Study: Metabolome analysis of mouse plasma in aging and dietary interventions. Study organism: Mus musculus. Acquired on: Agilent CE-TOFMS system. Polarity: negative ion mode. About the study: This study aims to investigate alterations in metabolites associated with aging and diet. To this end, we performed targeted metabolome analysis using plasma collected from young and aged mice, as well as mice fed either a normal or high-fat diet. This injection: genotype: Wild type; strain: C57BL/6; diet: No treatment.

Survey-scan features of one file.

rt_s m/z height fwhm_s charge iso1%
143 60.184 6.6e3 27 - -
143 120.593 3.4e3 4 - -
143 118.463 1.9e3 5 - -
143 118.843 1.6e3 9 - -
144 682.026 1.6e3 33 - -
145 94.991 1.4e3 23 - -
145 77.024 1.4e3 6 - -
146 61.090 3.3e3 13 - -
146 121.252 2.1e3 5 - -
146 61.472 1.9e3 3 - -
146 121.688 1.4e3 6 - -
146 58.567 3.1e3 3 - -
148 60.202 6.2e3 5 - -
148 194.983 3.3e3 9 - -
148 118.640 1.7e3 4 - -
148 92.593 1.6e3 7 - -
148 121.746 1.4e3 5 - -
149 94.016 4.6e3 200 - -
150 58.784 4.1e3 5 - -
150 120.619 3.4e3 6 - -
150 60.958 2.5e3 5 - -
150 120.971 2.3e3 7 - -
150 61.828 1.5e3 7 - -
150 294.981 2.2e3 96 - -
150 121.778 1.6e3 7 - -
151 118.438 1.9e3 4 - -
151 121.714 1.5e3 7 - -
152 60.206 6.0e3 7 - -
152 61.883 1.5e3 18 - -
153 92.347 3.1e3 6 - -
153 60.763 2.8e3 5 - -
153 61.253 2.1e3 9 - -
153 65.999 1.4e3 53 - -
154 58.762 4.1e3 5 - -
154 123.993 2.2e3 45 - -
154 121.887 1.4e3 8 - -
154 92.162 5.7e3 3 - -
155 120.242 5.7e3 8 - -
155 58.569 3.4e3 5 - -
155 118.413 2.0e3 3 - -
155 118.514 1.8e3 6 - -
156 61.162 2.4e3 6 - -
156 682.021 1.6e3 11 - -
156 92.402 2.5e3 5 - -
158 122.036 2.5e3 7 - -
158 60.913 2.4e3 6 - -
158 75.983 1.9e3 5 - -
158 106.021 2.1e3 11 - -
158 61.737 1.5e3 5 - -
159 61.390 1.9e3 6 - -
159 61.810 1.4e3 7 - -
160 60.518 3.7e3 11 - -
160 92.190 4.7e3 11 - -
160 92.284 3.8e3 7 - -
160 121.432 1.8e3 5 - -
162 58.941 4.6e3 5 - -
162 58.874 4.0e3 5 - -
162 60.582 3.8e3 3 - -
162 61.869 1.4e3 5 - -
162 61.847 1.4e3 5 - -
162 121.791 1.4e3 7 - -
164 58.678 3.9e3 5 - -
164 120.625 3.4e3 9 - -
164 121.457 1.8e3 10 - -
164 58.766 4.2e3 5 - -
165 91.035 1.8e3 12 - -
166 194.984 3.1e3 89 - -
166 85.999 1.7e3 6 - -
166 118.230 1.9e3 8 - -
166 118.806 1.8e3 5 - -
167 58.572 3.2e3 5 - -
167 164.055 1.4e3 69 - -
168 60.573 3.5e3 4 - -
168 124.040 2.9e3 9 - -
168 61.208 2.3e3 9 - -
168 60.776 2.8e3 7 - -
168 122.041 2.6e3 4 - -
168 120.817 2.6e3 6 - -
168 120.881 2.5e3 5 - -
169 92.302 3.3e3 5 - -
169 121.534 1.8e3 6 - -
170 106.025 2.2e3 19 - -
170 61.404 1.8e3 4 - -
171 94.995 1.4e3 11 - -
172 118.970 1.6e3 5 - -
173 120.613 3.3e3 6 - -
174 92.447 2.4e3 4 - -
174 72.995 1.6e3 106 - -
174 58.860 4.2e3 5 - -
174 120.600 3.2e3 9 - -
174 120.990 2.4e3 5 - -
174 62.032 2.3e3 5 - -
174 106.021 1.9e3 10 - -
174 61.691 1.5e3 5 - -
174 61.755 1.5e3 7 - -
175 120.516 3.9e3 4 - -
175 77.023 1.4e3 14 - -
176 119.924 6.9e3 8 - -
176 60.622 3.3e3 4 - -
176 60.781 2.8e3 4 - -
